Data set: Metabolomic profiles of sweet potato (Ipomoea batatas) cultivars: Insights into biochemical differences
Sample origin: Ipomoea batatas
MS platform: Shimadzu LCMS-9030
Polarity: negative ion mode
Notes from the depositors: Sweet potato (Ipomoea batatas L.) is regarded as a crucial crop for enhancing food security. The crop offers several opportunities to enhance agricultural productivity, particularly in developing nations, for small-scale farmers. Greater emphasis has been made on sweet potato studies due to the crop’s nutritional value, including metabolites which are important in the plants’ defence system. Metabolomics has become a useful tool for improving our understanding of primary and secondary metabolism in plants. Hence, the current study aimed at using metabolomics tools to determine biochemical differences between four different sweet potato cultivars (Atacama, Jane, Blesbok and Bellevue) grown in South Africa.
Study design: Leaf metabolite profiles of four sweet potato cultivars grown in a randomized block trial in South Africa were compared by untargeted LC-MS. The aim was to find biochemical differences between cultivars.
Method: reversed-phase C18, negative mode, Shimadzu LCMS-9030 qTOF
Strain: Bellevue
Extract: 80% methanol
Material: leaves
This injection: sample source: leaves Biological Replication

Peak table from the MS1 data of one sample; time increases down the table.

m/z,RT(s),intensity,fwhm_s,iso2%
503.1166,208,1.5e3,4,-
555.1192,208,1.2e3,2,-
365.0742,209,1.9e3,6,-
805.1975,209,1.8e3,2,-
555.1242,209,1.6e3,3,-
371.0925,209,1.4e3,3,-
636.1427,209,1.2e3,4,-
488.1500,209,1.1e3,3,-
737.1745,209,1.1e3,4,-
327.0494,209,2.6e3,6,-
544.0503,209,1.2e3,4,-
923.2479,209,3.5e3,4,-
925.2536,209,1.1e3,2,-
445.1074,210,1.9e3,3,-
723.1777,210,1.1e3,8,-
805.2197,210,9.2e2,2,-
932.2250,210,1.1e3,5,-
555.1131,210,1.1e3,2,-
457.1359,210,9.4e2,6,-
663.1543,210,9.3e2,3,-
303.0877,210,1.1e3,4,-
658.1579,210,2.7e3,4,-
771.1986,210,1.3e3,5,-
353.6732,210,1.1e3,1,-
751.1514,210,1.5e3,6,-
353.6347,210,1.3e3,4,-
353.3843,210,1.3e3,3,-
354.3661,210,1.0e3,4,-
681.1483,211,1.9e3,4,-
931.2218,211,1.9e3,5,-
718.1769,211,1.0e3,4,-
466.1129,211,3.2e3,5,-
353.5184,211,1.4e3,1,-
354.2320,211,1.1e3,5,-
659.1644,211,2.8e3,5,-
973.2261,211,1.0e3,6,-
443.0590,211,9.4e2,5,-
354.3448,211,8.7e2,5,-
979.2385,211,3.2e3,4,-
717.1720,211,2.3e3,4,-
451.0624,211,2.1e3,6,-
952.4091,211,9.2e2,2,-
936.2421,212,1.0e3,5,-
708.3344,212,1.0e3,3,-
354.4836,212,8.7e2,5,-
376.0739,212,1.6e3,5,-
467.1184,212,1.1e3,2,-
353.6954,212,9.8e2,3,-
353.6087,212,1.7e3,2,-
353.3674,212,1.2e3,2,-
715.1704,212,1.1e3,6,-
354.3021,212,1.0e3,5,-
353.7329,212,9.8e2,4,-
981.2457,212,9.4e2,4,-
739.1698,212,3.0e3,6,-
305.1757,212,2.2e3,6,-
354.2085,212,1.6e3,7,-
354.4105,212,1.0e3,4,-
353.4091,212,9.6e2,2,-
353.3051,212,8.7e2,2,-
475.6201,212,2.6e3,4,-
461.1671,212,1.8e3,5,-
837.1560,212,8.7e2,2,-
353.4385,213,9.1e2,1,-
387.1300,213,8.8e2,6,-
192.0596,213,1.8e3,6,-
435.0701,213,1.1e3,8,-
354.2773,213,8.9e2,6,-
929.2168,213,2.1e3,4,-
353.5821,213,1.4e3,2,-
622.1263,213,1.0e3,6,-
711.1592,213,1.8e3,6,-
404.1506,213,1.1e3,5,-
707.3644,213,9.9e2,2,-
516.1443,213,1.2e3,4,-
353.3323,213,1.0e3,2,-
382.1146,213,1.0e3,4,-
599.2031,214,9.6e2,4,-
613.1385,214,9.4e2,4,-
863.2270,214,8.8e2,3,-
733.1726,214,1.2e3,2,-
353.4002,214,9.4e2,1,-
385.1513,214,1.2e3,5,-
895.1981,214,1.1e3,4,-
735.1590,214,1.0e3,2,-
509.1310,214,3.7e3,4,-
837.1920,214,2.5e3,4,-
815.1704,214,1.0e3,5,-
737.0716,214,1.0e3,4,-
713.1721,215,1.7e3,5,-
611.1517,215,1.4e3,4,-
493.1367,215,1.4e3,4,-
553.0980,215,1.2e3,3,-
699.6642,215,1.1e3,6,-
886.2148,215,2.2e3,6,-
737.1439,215,1.5e3,5,-
437.1461,215,1.2e3,5,-
913.2124,215,9.2e2,4,-
819.2219,215,2.2e3,3,-
868.2053,215,2.0e3,8,-
563.1611,215,1.1e3,2,-
691.1897,215,1.0e3,4,-
447.1518,216,3.0e3,4,-
383.0446,216,1.5e3,5,-
893.2115,216,1.1e3,4,-
405.0809,216,1.1e3,4,-
353.1750,216,8.8e2,3,-
409.0606,216,8.6e2,4,-
423.0748,216,2.3e3,5,-
517.1565,216,2.1e3,6,-
887.2243,216,2.1e3,6,-
666.1764,216,1.4e3,4,-
425.1672,216,1.4e3,5,-
397.1154,216,1.3e3,3,-
445.0957,216,9.8e2,6,-
724.1768,216,9.1e2,5,-
905.2374,216,1.4e3,4,-
623.3171,216,1.2e3,3,-
438.1417,216,1.1e3,4,-
443.1566,216,1.0e3,4,-
353.2000,216,3.6e3,4,-
891.2011,216,3.3e3,6,-
739.1795,216,2.4e3,4,-
924.2518,216,1.9e3,4,-
465.1048,216,1.6e3,5,-
433.2086,216,1.1e3,3,-
391.1407,216,9.6e2,4,-
521.1310,216,9.1e2,4,-
836.1860,217,1.0e3,6,-
820.2230,217,9.8e2,3,-
937.2598,217,2.6e3,4,-
623.1623,217,1.3e3,6,-
665.1740,217,3.6e3,4,-
482.1274,217,2.6e3,2,-
593.1339,217,1.4e3,4,-
295.0828,217,1.4e3,4,-
693.1704,217,1.3e3,6,-
737.1553,217,1.1e3,1,-
965.4633,217,1.0e3,3,-
923.2483,217,3.8e3,5,-
769.2022,217,2.0e3,6,-
555.1180,217,1.3e3,9,-
381.0835,217,1.2e3,3,-
384.1014,217,1.2e3,3,-
780.2036,217,1.2e3,2,-
667.1771,217,1.0e3,3,-
395.1929,217,2.3e3,5,-
191.0190,217,2.2e3,5,-
570.1314,217,1.6e3,4,-
938.2649,217,1.4e3,3,-
481.1353,217,1.3e3,4,-
689.1429,217,9.2e2,3,-
273.0078,218,3.2e3,4,-
892.2032,218,1.6e3,5,-
609.1474,218,1.6e3,4,-
563.0890,218,1.5e3,4,-
692.6710,218,1.3e3,6,-
732.1761,218,1.3e3,7,-
427.1252,218,1.3e3,4,-
667.1678,218,8.7e2,3,-
399.1303,218,1.8e3,4,-
787.1953,218,1.7e3,7,-
551.1778,218,1.2e3,5,-
401.1449,218,1.1e3,6,-
939.2406,218,9.8e2,3,-
458.1160,218,9.4e2,4,-
925.2296,218,3.7e3,3,35
383.0991,218,3.7e3,4,-
691.1490,218,2.8e3,4,-
547.1479,218,1.5e3,4,-
987.2404,218,1.2e3,5,-
455.0988,218,1.0e3,3,-
569.1245,218,8.7e2,6,-
917.2386,218,3.2e3,4,-
483.1188,218,2.5e3,5,-
351.1299,218,1.8e3,3,-
983.2463,218,1.6e3,2,-
872.2261,218,1.5e3,7,-
907.2169,218,1.0e3,3,-
167.0348,218,9.0e2,4,-
741.1804,218,8.8e2,4,-
867.2022,218,3.7e3,8,-
557.1376,218,2.8e3,3,-
433.1005,218,1.6e3,3,-
733.1702,218,1.6e3,3,-
469.1587,218,1.2e3,1,-
455.1551,218,1.1e3,5,-
829.1858,218,1.0e3,3,-
547.1118,218,8.6e2,5,-
451.1041,219,2.3e3,3,-
491.1236,219,9.4e2,4,-
692.1656,219,2.3e3,6,-
507.1150,219,1.6e3,3,-
869.3705,219,1.4e3,3,-
524.1258,219,1.0e3,5,-
913.2053,219,8.9e2,1,-
700.1658,219,1.1e3,7,-
732.6774,219,8.9e2,9,-
341.0909,219,3.6e3,4,-
307.0763,219,1.4e3,2,-
